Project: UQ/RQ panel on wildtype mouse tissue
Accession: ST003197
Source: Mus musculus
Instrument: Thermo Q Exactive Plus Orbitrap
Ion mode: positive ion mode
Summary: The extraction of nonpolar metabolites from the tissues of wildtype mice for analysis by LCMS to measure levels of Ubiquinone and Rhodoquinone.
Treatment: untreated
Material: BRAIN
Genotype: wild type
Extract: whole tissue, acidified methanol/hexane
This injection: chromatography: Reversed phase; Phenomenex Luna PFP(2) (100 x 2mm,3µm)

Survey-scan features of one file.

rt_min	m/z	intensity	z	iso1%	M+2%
4.53	878.658	1.2e5	-	-	-
4.53	957.718	1.0e5	-	-	-
4.54	813.694	3.7e6	-	-	-
4.54	650.642	1.3e6	1	39	-
4.54	761.624	2.5e5	-	-	-
4.54	666.633	2.3e5	1	45	-
4.54	744.563	2.2e5	1	63	-
4.54	607.390	2.0e5	-	-	-
4.54	817.676	1.8e5	-	-	-
4.54	615.586	1.7e5	-	-	-
4.54	902.753	1.2e5	-	-	-
4.55	846.679	2.3e6	1	50	-
4.55	786.682	1.5e6	-	-	-
4.55	686.558	4.4e5	1	43	-
4.55	644.635	3.5e5	-	-	-
4.55	876.677	3.4e5	1	48	-
4.55	705.528	1.9e5	1	33	-
4.55	936.734	1.8e5	-	-	-
4.55	774.635	1.6e5	-	-	-
4.55	860.716	1.6e5	-	-	-
4.55	965.723	1.2e5	-	-	-
4.56	824.697	3.3e6	1	55	-
4.56	798.684	1.5e6	1	47	-
4.56	700.576	5.3e5	1	55	-
4.56	854.711	3.7e5	-	-	-
4.56	714.591	3.7e5	1	60	-
4.56	857.762	3.2e5	-	-	-
4.56	960.755	2.7e5	-	-	-
4.56	897.745	2.3e5	1	79	-
4.56	938.770	2.3e5	-	-	-
4.56	894.723	2.2e5	-	-	-
4.56	758.573	2.0e5	-	-	-
4.56	642.524	1.5e5	1	59	-
4.56	770.624	1.5e5	-	-	-
4.56	968.752	1.3e5	1	82	-
4.56	764.654	1.3e5	-	-	-
4.56	910.714	1.3e5	-	-	-
4.56	915.713	1.2e5	-	-	-
4.56	756.620	1.2e5	1	68	-
4.56	925.716	1.2e5	-	-	-
4.56	680.620	1.2e5	1	50	-
4.56	636.622	1.2e5	-	-	-
4.56	656.548	1.1e5	-	-	-
4.57	788.666	9.8e5	1	49	22
4.57	820.661	9.2e5	1	52	-
4.57	634.541	4.3e5	-	-	-
4.57	934.739	2.9e5	-	-	-
4.57	609.585	2.3e5	-	-	-
4.57	772.597	2.1e5	-	-	-
4.57	962.783	1.9e5	-	-	-
4.57	964.781	1.8e5	-	-	-
4.57	896.727	1.6e5	-	-	-
4.57	618.617	1.6e5	-	-	-
4.57	612.505	1.5e5	-	-	-
4.57	908.729	1.4e5	-	-	-
4.57	912.739	1.3e5	1	90	-
4.57	909.701	1.1e5	-	-	-
4.58	610.631	4.8e5	-	-	-
4.58	624.503	1.6e5	1	49	-
4.58	920.747	1.4e5	-	-	-
4.59	939.831	5.4e5	1	67	-
4.59	611.621	3.2e5	-	-	-
4.59	604.524	1.5e5	-	-	-
4.59	768.609	1.4e5	-	-	-
4.60	647.460	3.0e5	1	49	15
4.60	868.647	1.3e5	-	-	-
4.63	936.751	1.4e5	1	64	-
4.65	838.704	1.1e5	-	-	-
4.66	860.698	1.5e5	-	-	-
4.67	924.271	4.3e5	1	89	79
4.67	629.568	1.0e5	-	-	-
4.68	623.387	4.4e5	1	39	-
4.69	892.693	1.3e5	-	-	-
4.70	663.455	3.3e7	1	46	11
4.70	680.481	1.2e7	1	47	12
4.70	708.511	9.6e6	1	49	13
4.70	736.542	3.3e6	1	50	14
4.70	685.435	2.4e6	1	49	11
4.70	750.523	1.4e6	1	51	22
4.70	701.409	1.3e6	1	47	19
4.70	607.391	1.0e6	1	42	9
4.70	762.557	5.8e5	1	56	29
4.70	726.461	3.5e5	1	49	-
4.70	663.220	2.2e5	1	47	-
4.70	663.689	2.1e5	1	47	-
4.70	722.516	2.1e5	1	45	48
4.70	975.770	1.8e5	1	76	-
4.70	793.591	1.7e5	-	-	-
4.70	906.723	1.6e5	1	67	-
4.70	776.556	1.2e5	-	-	-
4.70	807.405	1.1e5	-	-	-
4.70	774.555	1.0e5	-	-	-
4.71	813.705	6.3e5	-	-	-
4.71	794.691	4.5e5	1	54	-
4.71	731.489	4.2e5	1	48	-
4.73	834.681	1.8e6	1	53	21
4.73	853.678	1.0e5	-	-	-
4.76	690.630	1.0e5	1	55	-
4.77	821.651	2.1e5	-	-	-
4.77	816.698	1.3e5	-	-	-
4.77	837.695	1.1e5	-	-	-
4.82	646.605	1.6e5	1	49	-
4.84	738.630	1.3e5	1	52	25
4.84	743.576	1.0e5	1	70	-
4.86	764.640	2.0e5	1	51	-
4.86	790.660	1.6e5	1	53	-
4.86	769.590	1.4e5	1	62	20
4.89	959.752	1.0e5	1	78	-
4.91	602.576	1.3e5	-	-	-
4.92	998.291	1.6e5	1	69	-
4.93	660.614	1.3e5	1	42	17
4.99	610.186	1.8e6	1	59	45
4.99	631.115	1.1e5	1	60	56
5.01	610.627	7.6e5	-	-	-
5.01	616.590	1.4e5	1	44	-
5.01	652.638	1.2e5	-	-	-
5.01	927.726	1.0e5	-	-	-
5.02	603.524	4.3e5	1	36	14
5.02	766.657	3.7e5	1	53	22
5.02	771.612	3.6e5	1	51	-
5.02	792.675	3.0e5	1	56	-
5.02	797.622	2.7e5	-	-	-
5.02	740.643	2.0e5	1	57	11
5.02	745.596	2.0e5	-	-	-
5.02	638.661	1.6e5	1	45	9
5.02	798.636	1.4e5	-	-	-
5.02	787.584	1.3e5	-	-	-
5.02	922.765	1.2e5	1	73	-
5.04	611.630	3.2e5	-	-	-
5.04	648.632	1.9e5	1	46	16
5.06	909.709	1.1e5	-	-	-
5.16	907.685	1.3e5	1	55	-
5.17	902.745	1.2e5	1	62	-
5.22	911.728	1.6e5	1	68	-
5.22	937.742	1.1e5	1	67	-
5.23	906.781	1.4e5	1	41	33
5.23	794.693	1.1e5	1	52	-
5.32	638.659	3.1e5	1	45	-
5.33	615.580	1.0e6	-	-	-
5.33	631.550	1.2e5	-	-	-
5.33	617.588	9.9e4	-	-	-
5.34	684.205	8.4e5	1	70	54
5.37	616.583	4.5e5	-	-	-
5.37	869.720	1.3e5	1	57	-
5.37	865.682	1.2e5	1	65	-
5.38	891.694	1.4e5	1	69	-
5.38	917.708	1.1e5	-	-	-
5.39	930.779	1.3e5	1	59	-
5.40	909.711	3.0e5	1	62	-
5.40	628.377	2.3e5	1	40	9
5.40	904.762	2.2e5	1	66	-
5.40	935.723	1.6e5	1	65	-
5.40	932.794	1.4e5	-	-	-
5.41	883.696	1.7e5	1	61	36
5.41	878.747	1.2e5	1	65	-
5.43	968.774	1.7e5	1	76	29
5.46	699.598	2.0e5	1	47	17
5.46	721.583	1.2e5	1	34	-
5.54	833.578	1.3e5	-	-	-
5.56	812.660	2.2e5	1	63	25
5.56	795.631	1.6e5	-	-	-
5.56	817.610	1.3e5	1	70	-
5.65	897.751	1.4e5	1	65	33
5.66	919.728	1.8e5	1	66	-
5.68	893.716	3.3e5	1	65	-
5.68	871.740	1.6e5	1	64	23
5.68	916.805	1.5e5	-	-	-
5.68	888.770	1.3e5	1	59	-
5.69	867.702	1.7e5	1	67	-
5.70	890.788	1.1e5	1	40	30
5.80	746.574	1.5e5	1	48	-
5.81	796.584	1.6e5	-	-	-
5.83	920.762	1.0e5	-	-	-
5.86	921.747	1.6e5	1	60	-
5.92	917.684	1.2e5	-	-	-
5.93	896.754	2.0e5	-	-	-
5.93	870.749	1.4e5	-	-	-
5.99	758.224	5.0e5	1	70	60
6.15	640.590	2.5e5	1	41	-
6.20	880.725	1.2e5	1	75	26
6.24	610.589	1.2e5	-	-	-
6.27	922.786	1.5e5	1	93	51
6.29	669.624	1.6e5	-	-	-
6.29	943.715	1.3e5	1	62	39
6.30	610.575	1.3e5	-	-	-
6.30	896.759	1.0e5	-	-	-
6.36	919.712	2.3e5	1	60	-
6.36	898.785	2.2e5	1	58	-
6.37	893.700	2.5e5	1	60	-
6.37	903.742	2.0e5	1	65	-
6.38	877.728	2.3e5	1	64	-
6.38	872.773	2.3e5	1	61	-
6.38	867.683	1.3e5	1	55	-
6.39	851.712	1.3e5	1	60	-
6.40	846.759	1.1e5	1	63	-
6.70	638.607	2.3e5	-	-	-
6.73	668.621	3.3e5	-	-	-
6.75	639.611	1.1e5	-	-	-
6.77	696.652	3.5e5	1	46	12
6.84	900.807	1.5e5	-	-	-
6.86	921.732	2.6e5	1	64	-
6.88	905.762	2.3e5	1	63	-
6.89	895.717	3.8e5	1	60	-
6.89	874.790	1.9e5	1	61	28
6.90	879.763	2.8e5	1	64	-
6.92	666.641	2.1e5	1	45	-
6.93	869.701	1.6e5	1	58	-
6.95	832.242	3.5e5	-	-	-
6.95	833.243	3.0e5	-	-	-
6.95	834.242	2.5e5	1	51	27
6.95	853.729	1.9e5	1	55	18
6.95	848.778	1.0e5	1	59	19
7.45	923.750	1.7e5	1	56	29
7.46	907.789	1.2e5	1	69	-
7.51	881.766	1.8e5	1	65	17
7.53	897.733	1.9e5	1	60	28
8.18	907.262	1.3e5	1	89	51
8.18	906.262	1.4e5	-	-	-
9.69	808.473	1.4e5	1	75	-
9.70	615.574	1.5e5	-	-	-
9.70	786.496	1.5e6	1	51	-
9.70	829.562	1.7e5	-	-	-
9.70	818.575	1.6e5	1	50	-
9.70	862.538	1.4e5	1	53	-
9.71	802.477	5.1e5	-	-	-
9.71	724.532	1.2e5	1	38	-
9.71	985.631	1.2e5	1	68	-
9.71	839.927	1.6e5	1	61	-
9.71	840.558	2.4e6	1	54	15
9.71	792.981	9.6e5	2	74	-
9.71	769.558	3.7e5	-	-	-
9.71	828.560	3.2e5	-	-	-
9.71	788.619	2.9e5	-	-	-
9.71	804.592	2.5e5	1	58	-
9.71	809.010	2.4e5	-	-	-
9.71	897.475	2.0e5	1	81	-
9.71	722.510	1.8e5	1	43	-
9.71	834.610	1.8e5	-	-	-
9.71	816.567	1.8e5	-	-	-
9.71	844.525	1.7e5	-	-	-
9.71	760.594	1.6e5	-	-	-
9.71	738.506	1.2e5	-	-	-
9.71	921.352	1.0e5	1	76	-
9.71	728.560	6.4e6	1	45	17
9.71	796.588	3.0e6	1	48	14
9.71	821.441	2.7e6	-	-	-
9.71	754.576	1.8e6	-	-	-
9.71	752.560	1.2e6	1	47	-
9.71	776.560	9.0e5	1	53	-
9.71	778.575	8.5e5	1	46	-
9.71	793.463	7.5e5	-	-	-
9.71	859.435	7.0e5	1	61	-
9.71	744.557	4.7e5	1	46	-
9.71	770.572	3.9e5	-	-	-
9.71	814.520	3.4e5	1	43	-
9.71	718.544	2.5e5	-	-	-
9.71	830.988	2.1e5	1	59	-
9.71	813.508	2.0e5	-	-	-
9.71	655.564	2.0e5	1	46	-
9.71	980.373	1.7e5	1	74	-
9.71	743.576	1.7e5	-	-	-
9.71	789.642	1.5e5	-	-	-
9.71	830.474	1.5e5	-	-	-
9.71	928.765	1.3e5	-	-	-
9.71	820.589	1.3e5	-	-	-
9.71	889.444	1.2e5	-	-	-
9.71	905.451	1.2e5	-	-	-
9.71	761.987	1.1e5	2	123	-
9.71	910.495	9.9e4	-	-	-
9.71	821.936	5.0e5	-	-	-
9.71	775.003	3.2e5	-	-	-
9.71	831.479	2.9e5	-	-	-
9.71	796.998	1.6e5	-	-	-
9.71	838.492	1.2e5	-	-	-
9.72	803.479	6.0e5	-	-	-
9.72	899.473	1.8e5	-	-	-
9.72	827.477	1.3e5	-	-	-
9.72	960.357	1.2e5	-	-	-
9.72	799.004	9.9e4	-	-	-
9.72	854.492	1.7e5	-	-	-
9.72	837.966	1.5e5	-	-	-
9.72	884.466	1.4e5	-	-	-
9.72	785.478	3.9e5	-	-	-
9.72	853.504	2.5e5	-	-	-
9.72	764.750	1.8e5	1	43	-
9.72	960.333	1.4e5	1	66	-
9.72	822.441	1.7e6	1	35	-
9.72	970.368	4.6e5	1	62	28
9.72	804.457	3.8e5	-	-	-
9.72	948.566	2.9e5	-	-	-
9.72	835.453	2.4e5	-	-	-
9.72	934.402	1.8e5	1	92	-
9.72	809.475	1.8e5	-	-	-
9.72	822.938	1.7e5	-	-	-
9.72	969.369	1.6e5	-	-	-
9.72	810.022	1.5e5	-	-	-
9.72	859.957	1.4e5	-	-	-
9.72	800.500	1.3e5	-	-	-
9.72	834.443	2.5e5	-	-	-
9.72	820.933	2.3e5	-	-	-
9.72	909.484	1.5e5	-	-	-
9.72	801.017	1.3e5	1	68	-
9.72	871.454	1.1e5	-	-	-
9.72	796.013	1.1e5	-	-	-
9.72	884.998	1.0e5	-	-	-
9.73	935.414	1.9e5	-	-	-
9.73	794.989	1.7e5	-	-	-
9.73	933.420	1.3e5	-	-	-
9.73	819.463	1.0e5	-	-	-
9.73	812.486	3.2e5	-	-	-
9.73	803.957	2.4e5	-	-	-
9.73	811.478	2.1e5	-	-	-
9.73	794.477	1.8e5	-	-	-
9.73	865.970	1.5e5	-	-	-
9.73	937.420	1.3e5	-	-	-
9.73	949.574	1.3e5	-	-	-
9.73	901.439	1.1e5	2	76	-
9.73	767.027	1.0e5	1	37	-
9.73	847.975	1.0e5	-	-	-
9.73	793.488	6.8e5	-	-	-
9.73	847.457	5.0e5	-	-	-
9.73	867.444	2.6e5	1	78	-
9.73	789.497	1.6e5	-	-	-
9.73	801.512	1.3e5	2	68	-
9.73	789.623	1.2e5	-	-	-
9.73	809.494	1.2e5	-	-	-
9.73	877.445	1.0e5	2	122	-
9.73	854.964	1.0e5	-	-	-
9.73	775.502	3.9e5	2	77	-
9.73	812.959	2.4e5	-	-	-
9.73	885.447	1.9e5	-	-	-
9.73	870.453	1.8e5	-	-	-
9.73	952.419	1.7e5	1	73	-
9.73	936.413	1.3e5	-	-	-
9.73	841.987	1.3e5	-	-	-
9.73	816.966	1.3e5	-	-	-
9.73	833.942	1.2e5	-	-	-
9.73	878.952	1.2e5	2	110	-
9.73	917.450	1.2e5	-	-	-
9.73	886.931	1.1e5	2	115	-
9.73	799.505	1.1e5	2	122	-
9.73	784.485	4.8e5	-	-	-
9.73	947.564	3.8e5	-	-	-
9.73	814.002	2.4e5	-	-	-
9.73	805.461	2.4e5	-	-	-
9.73	764.815	2.2e5	-	-	-
9.73	852.497	2.0e5	-	-	-
9.73	804.973	1.8e5	-	-	-
9.73	830.477	1.4e5	-	-	-
9.73	910.484	1.4e5	-	-	-
9.73	850.972	1.2e5	-	-	-
9.73	916.450	1.1e5	2	55	-
9.73	836.957	1.0e5	-	-	-
9.73	791.993	1.0e5	-	-	-
9.74	805.991	3.9e5	-	-	-
9.74	806.979	2.6e5	1	52	-
9.74	785.003	2.4e5	-	-	-
9.74	852.482	2.0e5	-	-	-
9.74	839.936	1.8e5	-	-	-
9.74	886.442	1.7e5	-	-	-
9.74	819.478	1.7e5	-	-	-
9.74	810.493	1.5e5	2	51	-
9.74	873.474	1.5e5	-	-	-
9.74	864.443	1.5e5	-	-	-
9.74	905.432	1.4e5	-	-	-
9.74	758.572	1.1e5	-	-	-
9.74	891.959	1.0e5	1	79	-
9.74	868.970	1.0e5	-	-	-
9.74	702.544	2.5e6	1	44	23
9.74	820.441	1.2e6	-	-	-
9.74	755.580	8.3e5	1	36	9
9.74	605.548	6.4e5	1	48	9
9.74	848.462	5.0e5	1	67	-
9.74	649.519	4.2e5	-	-	-
9.74	893.463	4.0e5	1	77	38
9.74	742.573	3.6e5	-	-	-
9.74	946.569	2.3e5	-	-	-
9.74	881.521	2.2e5	-	-	-
9.74	825.458	2.2e5	1	78	-
9.74	811.956	1.8e5	-	-	-
9.74	774.530	1.7e5	-	-	-
9.74	857.953	1.7e5	1	77	68
9.74	891.474	1.6e5	-	-	-
9.74	899.458	1.6e5	1	86	-
9.74	951.410	1.4e5	-	-	-
9.74	875.490	1.4e5	1	66	-
9.74	896.461	1.4e5	-	-	-
9.74	827.486	1.4e5	2	75	-
9.74	802.976	1.3e5	-	-	-
9.74	869.960	1.3e5	-	-	-
9.74	847.967	1.3e5	1	75	108
9.74	720.561	1.1e5	-	-	-
9.74	883.969	1.0e5	-	-	-
9.74	864.978	1.0e5	-	-	-
9.74	764.524	3.5e7	1	48	-
9.74	746.571	6.4e6	1	45	-
9.74	623.503	2.1e6	1	47	-
9.74	772.591	8.3e5	-	-	-
9.74	716.559	6.9e5	1	46	-
9.74	764.236	2.6e5	1	50	-
